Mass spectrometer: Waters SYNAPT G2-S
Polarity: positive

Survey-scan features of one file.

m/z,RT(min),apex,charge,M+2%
802.250,19.84,4.1e2,-,-
835.237,19.85,1.4e3,-,-
782.155,19.87,4.0e2,-,-
614.178,19.87,4.0e2,-,-
802.244,19.93,5.2e2,-,-
613.176,19.93,5.1e2,-,-
301.020,19.95,4.2e2,-,-
286.043,19.97,9.2e2,-,-
800.247,20.00,1.2e3,-,-
389.396,20.00,4.3e2,-,-
836.238,20.04,6.1e2,-,-
707.131,20.05,6.9e2,-,-
143.036,20.10,1.6e3,-,-
366.408,20.10,3.8e2,-,-
799.247,20.12,1.7e3,-,-
256.964,20.14,1.7e3,-,-
801.257,20.14,6.6e2,-,-
835.233,20.20,9.8e2,1,-
613.182,20.25,7.6e2,-,-
802.242,20.25,4.7e2,-,-
762.228,20.25,4.6e2,-,-
781.156,20.29,5.7e2,-,-
801.254,20.30,7.1e2,-,-
278.955,20.30,4.1e2,-,-
143.038,20.32,7.7e2,-,-
258.279,20.34,4.4e2,-,-
687.200,20.36,1.5e3,-,-
762.223,20.37,6.1e2,-,-
782.145,20.47,4.9e2,-,-
802.247,20.57,5.3e2,-,-
460.478,20.57,4.0e2,-,-
402.408,20.61,5.4e2,-,-
836.233,20.62,4.9e2,-,-
242.983,20.64,7.1e2,-,-
382.999,20.68,3.8e2,-,-
781.149,20.69,7.7e2,-,-
389.397,20.69,4.9e2,-,-
143.038,20.72,1.2e3,-,-
278.952,20.72,6.7e2,-,-
226.181,20.72,3.9e2,-,-
460.483,20.74,4.1e2,-,-
780.150,20.76,9.8e2,-,-
801.259,20.76,4.0e2,-,-
285.050,20.77,5.1e2,-,-
835.246,20.79,7.8e2,-,-
169.133,20.79,4.6e2,-,-
159.008,20.89,7.7e2,-,-
781.142,20.91,5.2e2,-,-
762.226,20.91,4.6e2,-,-
836.239,20.99,6.3e2,1,-
143.037,21.01,7.8e2,-,-
212.237,21.01,3.8e2,-,-
488.508,21.02,4.0e2,-,-
389.394,21.02,4.0e2,-,-
780.159,21.06,5.1e2,-,-
286.043,21.08,5.0e2,-,-
707.136,21.09,7.3e2,-,-
688.192,21.09,5.6e2,-,-
762.209,21.09,4.2e2,-,-
801.245,21.11,1.1e3,-,-
140.002,21.14,1.3e3,-,-
706.132,21.14,8.3e2,-,-
613.181,21.21,8.4e2,-,-
689.197,21.23,3.8e2,-,-
285.047,21.26,6.6e2,-,-
800.246,21.28,1.3e3,-,-
708.129,21.28,4.5e2,-,-
114.893,21.28,4.5e2,-,-
402.412,21.29,4.1e2,-,-
781.147,21.31,8.6e2,-,-
551.630,21.34,9.5e2,1,-
782.144,21.36,4.8e2,-,-
781.157,21.40,4.4e2,-,-
230.249,21.40,4.3e2,-,-
530.530,21.40,4.0e2,-,-
423.196,21.41,4.3e2,-,-
143.038,21.43,6.6e2,-,-
145.029,21.43,4.2e2,-,-
460.476,21.45,4.1e2,-,-
762.208,21.50,4.6e2,-,-
782.148,21.50,3.9e2,-,-
537.158,21.53,3.8e2,-,-
278.952,21.54,5.2e2,-,-
401.215,21.54,4.6e2,-,-
801.235,21.60,6.3e2,-,-
707.134,21.63,6.1e2,-,-
570.596,21.66,4.5e2,-,-
688.197,21.68,8.7e2,-,-
782.147,21.70,3.8e2,-,-
158.012,21.72,6.5e2,-,-
780.160,21.72,4.6e2,-,-
762.216,21.75,7.7e2,1,-
613.174,21.77,5.9e2,-,-
688.204,21.77,5.7e2,-,-
242.987,21.77,4.7e2,-,-
124.087,22.00,4.1e2,-,-
836.235,22.02,6.9e2,-,-
286.043,22.04,4.8e2,-,-
706.131,22.06,9.2e2,-,-
194.153,22.06,5.7e2,-,-
